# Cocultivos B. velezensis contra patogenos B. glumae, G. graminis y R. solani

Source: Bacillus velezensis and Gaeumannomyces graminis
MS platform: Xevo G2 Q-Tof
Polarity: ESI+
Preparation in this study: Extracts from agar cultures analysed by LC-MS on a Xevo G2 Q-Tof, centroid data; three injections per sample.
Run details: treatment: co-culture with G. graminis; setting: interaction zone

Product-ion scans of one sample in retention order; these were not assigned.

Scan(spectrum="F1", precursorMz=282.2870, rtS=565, mzs=[93.0737, 83.0895, 69.0729, 95.0901, 97.1039, 91.0564, 79.0579, 81.0728, 107.0897, 97.0676, 67.0568, 77.0404, 121.1044, 111.0842], intensities=[100, 73, 58, 54, 53, 45, 45, 44, 40, 28, 27, 25, 24, 24])

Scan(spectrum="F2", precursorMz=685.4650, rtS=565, mzs=[199.1857, 86.0998, 227.1804, 201.1275, 200.1909, 328.1921, 185.1646, 342.2076, 296.2019, 229.1271, 183.1137, 267.2523, 245.1967, 202.1269], intensities=[100, 71, 58, 46, 27, 18, 18, 12, 12, 10, 10, 9, 8, 8])

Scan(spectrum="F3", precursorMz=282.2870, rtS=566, mzs=[93.0726, 83.0888, 79.0583, 69.0730, 95.0879, 97.0685, 81.0730, 97.1048, 107.0892, 111.0839, 91.0585, 86.0636, 100.0810, 135.1205], intensities=[100, 65, 60, 58, 57, 56, 51, 50, 45, 43, 37, 29, 26, 25])

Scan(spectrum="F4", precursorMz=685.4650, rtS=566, mzs=[199.1868, 201.1290, 86.1006, 227.1833, 229.1256, 200.1902, 267.2472, 328.1945, 228.1858, 185.1690, 245.1919, 183.1207, 202.1322, 187.1135], intensities=[100, 88, 67, 56, 38, 31, 27, 25, 19, 17, 14, 13, 12, 12])

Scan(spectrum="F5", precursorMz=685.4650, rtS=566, mzs=[199.1846, 201.1295, 86.0996, 227.1805, 328.1895, 229.1253, 215.1101, 295.2483, 200.1865, 228.1820, 185.1723, 183.1176, 87.1041, 154.1622], intensities=[100, 52, 43, 32, 29, 17, 12, 9, 9, 9, 8, 8, 8, 7])

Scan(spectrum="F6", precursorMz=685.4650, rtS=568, mzs=[199.1887, 86.1011, 227.1808, 201.1272, 328.1972, 202.1295, 229.1225, 234.0824, 342.2166, 213.1628, 215.1100, 395.2645, 141.1067, 467.3735], intensities=[100, 96, 86, 55, 23, 21, 19, 17, 16, 16, 14, 13, 12, 12])

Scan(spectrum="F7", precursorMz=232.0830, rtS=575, mzs=[176.0666, 203.0782, 177.0718, 151.0581, 204.0841, 202.0693, 232.0823, 152.0644, 150.0506, 175.0590, 178.0748, 126.0382, 77.0418, 201.0629], intensities=[100, 63, 42, 37, 20, 13, 9, 7, 6, 6, 6, 4, 4, 4])

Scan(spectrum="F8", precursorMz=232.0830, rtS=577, mzs=[176.0664, 203.0778, 177.0711, 151.0585, 204.0840, 202.0698, 232.0809, 150.0504, 152.0629, 178.0754, 175.0581, 201.0620, 126.0376, 205.0873], intensities=[100, 71, 46, 42, 29, 15, 13, 8, 8, 7, 7, 6, 4, 3])

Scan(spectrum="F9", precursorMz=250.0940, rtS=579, mzs=[203.0782, 176.0667, 204.0852, 177.0726, 151.0585, 178.0798, 105.0370, 202.0699, 232.0816, 77.0418, 152.0639, 205.0887, 104.0527, 175.0582], intensities=[100, 97, 60, 58, 36, 27, 15, 14, 13, 12, 8, 8, 5, 4])

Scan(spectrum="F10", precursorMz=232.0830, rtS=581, mzs=[176.0665, 203.0787, 177.0714, 151.0580, 204.0849, 202.0695, 232.0825, 150.0504, 175.0596, 152.0641, 178.0761, 126.0380, 205.0906, 201.0629], intensities=[100, 67, 42, 39, 29, 14, 13, 7, 6, 5, 5, 4, 3, 3])

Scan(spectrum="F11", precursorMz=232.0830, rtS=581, mzs=[176.0666, 203.0777, 177.0722, 151.0590, 204.0833, 232.0816, 202.0705, 175.0564, 150.0513, 178.0762, 105.0382, 126.0369, 152.0624, 77.0409], intensities=[100, 68, 48, 32, 24, 12, 12, 8, 8, 5, 4, 4, 4, 3])

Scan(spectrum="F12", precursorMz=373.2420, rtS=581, mzs=[373.2417, 91.0587, 88.0778, 106.0907, 229.1259, 95.0882, 102.0567, 121.0672, 143.0891, 70.0691, 235.1453, 282.3241, 133.1066, 224.9583], intensities=[100, 32, 25, 22, 16, 11, 10, 9, 7, 6, 4, 4, 4, 4])

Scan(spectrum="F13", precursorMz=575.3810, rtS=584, mzs=[575.3815, 441.3201, 485.3143, 461.3109, 531.3869, 486.3160, 373.2603, 532.3932, 462.3232, 442.3183, 111.0459, 113.0616, 374.2642, 361.2523], intensities=[100, 13, 13, 11, 9, 6, 5, 3, 3, 3, 2, 2, 2, 2])

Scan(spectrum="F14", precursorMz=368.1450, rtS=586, mzs=[116.0573, 91.0581, 172.1199, 107.0523, 79.0568, 77.0410, 59.9940, 204.0900, 173.1252, 119.0549, 118.0508, 117.0586, 135.0465, 173.9702], intensities=[100, 68, 55, 20, 20, 11, 8, 8, 6, 6, 5, 5, 4, 3])

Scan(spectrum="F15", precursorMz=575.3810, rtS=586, mzs=[575.3808, 485.3101, 461.3132, 531.3969, 119.0896, 486.3136, 441.3277, 442.3203, 373.2635, 361.2646, 291.1831, 443.3315, 136.0657, 532.3850], intensities=[100, 19, 18, 15, 15, 10, 9, 7, 7, 6, 5, 4, 4, 3])

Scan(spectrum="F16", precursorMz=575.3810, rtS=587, mzs=[575.3826, 441.3211, 461.3103, 119.0900, 485.3116, 531.3939, 486.3166, 136.0601, 91.0585, 532.3912, 487.3158, 483.4198, 120.0930, 462.3206], intensities=[100, 15, 11, 11, 10, 8, 5, 5, 4, 4, 4, 4, 3, 2])

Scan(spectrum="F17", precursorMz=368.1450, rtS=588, mzs=[116.0570, 91.0573, 172.1199, 79.0574, 107.0539, 135.0492, 119.0527, 59.9954, 204.0937, 173.1197, 170.0042, 89.0441, 117.0571, 77.0401], intensities=[100, 82, 69, 15, 12, 9, 8, 7, 6, 5, 5, 4, 3, 3])

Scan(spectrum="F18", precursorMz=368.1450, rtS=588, mzs=[91.0573, 116.0564, 172.1213, 79.0587, 107.0506, 77.0431, 92.0619, 118.0520, 117.0594, 59.9936, 135.0452, 204.0981, 113.8686, 119.0533], intensities=[100, 92, 63, 24, 15, 14, 11, 11, 9, 7, 7, 7, 7, 5])

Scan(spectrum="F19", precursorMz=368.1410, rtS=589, mzs=[116.0569, 91.0581, 172.1201, 107.0525, 59.9940, 204.0960, 92.0598, 79.0563, 135.0470, 107.0883, 117.0606, 326.9688, 118.0523, 119.0473], intensities=[100, 95, 72, 14, 11, 8, 8, 7, 6, 5, 5, 5, 5, 4])

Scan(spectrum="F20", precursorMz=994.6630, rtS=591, mzs=[342.2311, 324.2249, 328.1937, 441.2900, 227.1811, 86.0990, 455.3200, 201.1291, 199.1847, 229.1230, 437.3096, 213.1656, 185.1702, 231.1760], intensities=[100, 83, 65, 65, 57, 50, 43, 40, 34, 34, 33, 26, 25, 21])

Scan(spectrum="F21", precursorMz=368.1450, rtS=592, mzs=[91.0578, 172.1189, 116.0572, 79.0580, 204.0891, 57.0729, 77.0416, 92.0615, 135.0484, 118.0534, 59.9935, 130.0753, 117.0563, 107.0533], intensities=[100, 78, 68, 39, 16, 14, 13, 11, 8, 7, 7, 7, 6, 6])

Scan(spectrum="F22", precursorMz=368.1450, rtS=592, mzs=[116.0566, 91.0572, 172.1201, 79.0587, 107.0522, 206.1019, 184.1131, 59.9934, 135.0443, 92.0610, 57.0738, 305.2160, 137.0015, 130.0631], intensities=[100, 64, 37, 10, 8, 8, 8, 7, 6, 5, 4, 3, 3, 3])

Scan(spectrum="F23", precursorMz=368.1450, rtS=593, mzs=[116.0568, 91.0578, 172.1227, 79.0571, 202.8082, 135.0496, 92.0631, 173.1215, 204.0937, 107.0510, 135.0372, 77.0434, 81.0727, 117.0720], intensities=[100, 63, 46, 39, 15, 15, 13, 10, 8, 6, 6, 4, 4, 4])

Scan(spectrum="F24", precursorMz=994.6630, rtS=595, mzs=[342.2285, 328.1952, 227.1819, 441.2982, 324.2235, 86.0993, 201.1305, 199.1851, 185.1704, 229.1235, 213.1678, 455.3150, 554.3904, 671.4512], intensities=[100, 92, 72, 72, 68, 59, 51, 45, 45, 41, 40, 39, 35, 34])

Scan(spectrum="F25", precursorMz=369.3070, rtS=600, mzs=[369.3049, 200.0793, 172.1213, 324.3263, 297.2696, 135.0395, 116.0654, 210.0238, 153.0689, 268.2671, 308.2007, 170.1122, 309.1956, 191.1138], intensities=[100, 18, 12, 12, 9, 8, 5, 5, 4, 4, 4, 4, 4, 4])

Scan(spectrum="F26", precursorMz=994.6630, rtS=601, mzs=[342.2284, 441.2829, 328.1938, 227.1807, 324.2231, 199.1851, 201.1297, 455.3154, 86.1003, 437.3085, 671.4426, 213.1639, 231.1752, 185.1687], intensities=[100, 81, 80, 61, 55, 54, 49, 48, 42, 40, 36, 31, 27, 27])

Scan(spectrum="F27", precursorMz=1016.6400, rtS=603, mzs=[1016.6426, 693.4258, 917.5712, 786.4748, 714.4877, 804.4867, 918.5757, 787.4832, 594.3582, 463.2607, 391.2755, 481.2702, 694.4316, 944.6561], intensities=[100, 6, 5, 5, 3, 3, 2, 2, 2, 2, 1, 1, 1, 1])

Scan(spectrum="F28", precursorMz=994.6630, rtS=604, mzs=[342.2317, 328.1924, 227.1819, 324.2235, 455.3193, 199.1839, 441.2892, 201.1271, 86.1004, 437.3069, 229.1239, 185.1691, 554.3843, 231.1772], intensities=[100, 79, 74, 65, 61, 55, 50, 44, 31, 28, 27, 26, 25, 25])

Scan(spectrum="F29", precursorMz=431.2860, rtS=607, mzs=[431.2858, 392.1027, 393.2839, 138.9904, 346.0656, 374.0979, 224.9639, 404.0782, 139.0004, 121.9701, 186.0616, 131.0944, 237.0937, 251.0609], intensities=[100, 5, 4, 3, 3, 3, 3, 3, 3, 3, 2, 2, 2, 2])

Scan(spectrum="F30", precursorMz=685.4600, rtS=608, mzs=[199.1862, 86.1005, 201.1313, 628.4174, 227.1811, 328.1893, 200.1928, 183.1060, 229.1215, 342.2099, 628.9209, 411.3676, 185.1718, 337.2867], intensities=[100, 68, 46, 41, 37, 20, 18, 16, 16, 16, 14, 10, 9, 9])
